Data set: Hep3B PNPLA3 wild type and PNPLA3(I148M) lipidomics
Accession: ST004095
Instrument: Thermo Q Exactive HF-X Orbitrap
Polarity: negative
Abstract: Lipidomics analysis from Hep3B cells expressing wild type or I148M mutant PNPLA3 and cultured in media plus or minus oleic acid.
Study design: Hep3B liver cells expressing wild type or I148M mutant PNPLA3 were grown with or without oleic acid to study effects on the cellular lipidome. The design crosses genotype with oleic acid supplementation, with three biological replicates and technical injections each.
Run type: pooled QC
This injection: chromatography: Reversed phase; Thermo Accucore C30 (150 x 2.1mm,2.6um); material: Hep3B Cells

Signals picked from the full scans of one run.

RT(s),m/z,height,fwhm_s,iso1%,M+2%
50,205.8391,2.7e6,3,-,-
50,207.8362,2.5e6,3,-,-
50,209.8332,7.6e5,3,-,-
50,215.8680,4.0e5,3,-,-
52,316.9475,7.8e5,4,6,-
52,328.9792,3.9e5,5,12,10
54,244.9078,4.3e5,10,8,92
57,429.0797,3.9e5,6,30,-
58,411.1599,1.0e6,10,28,4
58,227.0709,6.0e5,7,15,-
58,517.2016,5.0e5,8,49,9
58,447.1340,4.0e5,7,20,6
58,214.1443,3.9e5,8,13,-
59,242.1758,1.7e6,7,14,-
60,305.1181,1.5e6,9,23,2
67,309.1705,6.4e5,10,20,-
68,282.0981,1.1e6,11,15,2
68,226.9780,4.3e5,23,-,-
69,265.1477,1.7e6,5,13,4
71,293.1757,1.0e6,9,18,-
71,297.1527,7.1e5,7,18,6
71,239.1285,4.1e5,8,12,-
72,242.0819,4.8e5,8,15,-
79,265.1478,1.5e6,6,-,-
79,311.1685,1.2e6,10,-,-
91,309.1740,5.5e5,6,17,-
96,555.2724,4.6e5,7,33,7
98,353.2002,3.9e5,6,15,-
107,293.1792,4.4e5,6,15,4
112,325.1840,5.4e5,13,20,6
113,538.3147,4.1e5,11,28,5
115,500.2781,6.3e5,7,28,6
133,509.2881,9.9e5,8,26,4
154,540.3303,1.3e7,9,28,6
154,480.3092,1.4e6,11,29,6
157,452.2778,6.5e6,7,22,4
163,573.3897,1.2e7,11,30,7
163,513.3685,1.2e6,10,28,6
163,572.3834,8.2e5,10,-,-
164,566.3458,3.4e6,11,29,6
164,248.9600,2.6e6,28,-,-
166,485.3373,6.2e6,6,26,5
166,484.3310,3.8e5,6,-,-
167,478.2934,4.6e6,7,26,3
192,554.3461,4.2e5,11,30,6
239,508.3402,1.3e6,11,31,7
239,568.3616,1.3e7,12,30,6
241,248.9601,4.1e6,24,5,1
242,401.2905,4.6e5,8,29,-
243,480.3092,9.9e6,7,26,4
245,594.3773,4.2e5,11,38,-
249,506.3246,3.7e5,8,30,-
322,384.9350,7.2e5,19,8,-
328,248.9600,7.0e6,18,5,1
328,813.5972,4.2e6,18,53,14
328,745.6099,3.3e6,12,52,16
328,281.2483,2.9e6,10,19,2
328,725.6412,1.1e6,13,54,12
328,859.5870,8.5e5,17,62,23
328,226.9780,6.9e5,29,-,-
328,381.1736,4.5e5,11,19,-
329,762.6000,9.5e5,19,54,15
329,793.6285,9.9e5,19,52,13
356,465.3040,2.1e6,6,33,3
363,231.9313,2.8e6,4,10,7
363,235.9257,1.6e6,4,4,-
363,249.9778,4.6e5,4,-,-
372,813.5975,1.1e6,28,52,14
377,793.6288,4.5e5,15,44,14
388,231.9312,4.6e5,7,-,-
405,492.3457,5.2e5,7,28,-
427,793.6285,8.6e5,10,54,14
427,859.5871,7.1e5,10,66,26
428,813.5972,2.9e6,10,53,13
428,745.6101,1.1e6,76,52,13
428,762.6001,6.5e5,46,51,13
428,725.6413,3.9e5,41,49,17
429,384.9350,5.7e5,10,7,-
449,865.5022,8.8e6,7,57,17
449,793.6284,8.4e5,7,59,12
449,859.5874,4.7e5,18,60,23
450,813.5972,2.5e6,9,51,14
455,791.4869,1.3e6,13,49,15
464,841.5025,5.3e5,6,54,-
471,867.5180,5.7e5,7,55,19
474,817.5026,1.0e6,8,55,15
484,776.4990,5.2e5,5,44,20
494,805.5030,3.9e5,7,58,15
497,867.5180,8.1e5,6,57,20
503,793.5025,6.3e5,9,48,14
504,381.3372,4.4e5,6,27,-
511,769.5032,4.2e5,11,51,15
512,796.5134,1.1e6,13,50,-
516,446.3761,5.3e5,9,34,6
518,708.4604,4.7e5,6,47,10
525,793.5024,3.7e6,7,52,-
525,226.9780,8.0e5,61,-,-
528,734.4762,2.6e6,7,49,12
529,822.5285,2.0e6,22,45,-
529,855.5026,1.4e6,5,50,14
531,248.9601,5.1e6,93,-,-
531,769.5710,1.3e6,15,50,16
531,701.5838,4.6e5,17,48,-
533,719.4872,9.3e5,11,51,10
535,859.5872,5.0e5,15,66,24
535,955.4923,3.7e5,11,54,-
536,819.5182,3.2e7,10,53,15
536,813.5975,5.1e6,15,50,15
536,881.5184,2.2e6,6,51,15
536,745.6100,2.1e6,8,45,16
536,793.6286,1.5e6,18,51,16
536,887.5054,1.0e6,11,50,15
536,725.6413,7.3e5,9,56,10
538,719.5346,6.3e6,12,41,12
538,659.5123,4.2e5,11,-,-
540,780.4823,7.0e5,7,45,12
545,745.5034,3.6e6,17,49,13
545,769.5710,7.6e5,30,-,-
547,869.5189,3.6e5,5,49,17
550,1151.7050,4.3e5,6,68,27
551,722.4980,7.6e6,14,42,10
552,845.5337,5.4e5,9,61,15
553,685.5278,8.1e5,11,49,12
553,813.5378,4.9e5,12,51,13
554,745.5501,1.4e7,11,45,11
554,770.5746,4.0e5,21,-,-
554,734.4765,2.7e6,7,46,13
554,795.5184,1.7e6,9,55,-
558,778.5144,1.4e6,6,44,17
560,810.5306,3.8e5,10,46,15
561,821.5337,1.6e6,11,-,-
564,760.4918,5.7e6,8,50,14
564,881.5183,4.8e6,6,51,16
564,848.5445,1.9e6,19,57,17
565,771.5181,3.6e6,10,48,13
567,797.5336,4.6e5,11,-,-
568,748.5137,1.1e7,21,44,11
569,798.5292,3.3e6,13,51,13
569,660.4608,7.4e5,8,35,-
571,816.5010,3.6e5,20,-,-
571,907.5339,2.4e6,9,55,18
575,806.4978,5.2e6,8,61,18
576,564.4030,5.4e5,7,37,8
577,710.4767,2.2e6,8,39,11
579,686.4765,1.8e6,7,36,-
580,874.5604,3.7e5,13,55,18
582,832.5134,3.5e6,9,-,-
582,833.5176,3.2e6,11,37,10
584,774.5290,9.4e6,29,45,13
585,857.5182,2.4e7,6,49,14
585,786.5062,7.6e5,8,46,14
585,925.5059,7.3e5,5,60,17
586,1271.7465,1.2e6,8,73,27
587,736.4920,1.0e7,8,44,13
587,759.5183,1.2e6,11,45,14
587,693.4713,4.7e5,7,33,-
587,673.5273,4.4e5,12,43,-
589,733.5500,7.3e6,12,42,10
589,821.5338,2.0e6,10,51,14
589,797.5339,1.1e6,11,-,-
592,883.5340,4.2e7,8,52,16
592,951.5212,1.2e6,8,57,21
596,802.5510,5.3e5,54,-,-
597,782.4978,6.6e6,8,48,12
597,732.4823,4.4e6,10,44,11
598,719.4870,2.4e6,13,43,-
598,836.5444,3.7e5,12,58,18
598,909.5496,1.0e6,8,60,19
601,712.4923,2.4e6,8,41,12
602,736.5172,1.7e6,11,42,11
603,859.5343,1.5e6,7,50,16
604,808.5135,6.0e6,9,50,14
604,748.4876,4.2e5,5,59,-
605,745.5030,1.9e6,18,39,-
606,769.5028,5.8e5,8,49,-
607,824.5449,3.2e7,12,51,14
608,758.4978,2.4e6,13,43,13
608,892.5321,1.0e6,13,56,15
609,1068.6682,5.0e6,8,57,20
609,796.5199,3.7e5,11,-,-
610,762.5314,2.4e6,8,47,-
612,721.5028,6.1e5,8,-,-
613,795.5183,6.0e5,12,-,-
614,850.5602,9.4e6,13,51,16
615,736.4924,3.0e7,7,45,12
615,823.5490,7.6e5,12,-,-
615,804.4793,7.6e5,7,50,-
616,828.5628,1.7e6,7,38,9
616,784.5133,7.3e5,10,52,-
617,821.5341,1.3e6,8,55,-
618,847.5494,8.6e5,7,38,-
619,801.5481,1.8e6,54,-,-
620,812.5455,8.7e5,13,53,16
621,859.5344,2.5e6,6,56,19
622,762.5070,3.6e7,9,47,13
622,747.5185,7.9e6,11,46,13
622,830.4944,1.2e6,9,44,-
624,729.6153,8.2e6,15,53,14
624,820.5134,6.5e5,8,61,-
624,771.5183,6.0e5,12,-,-
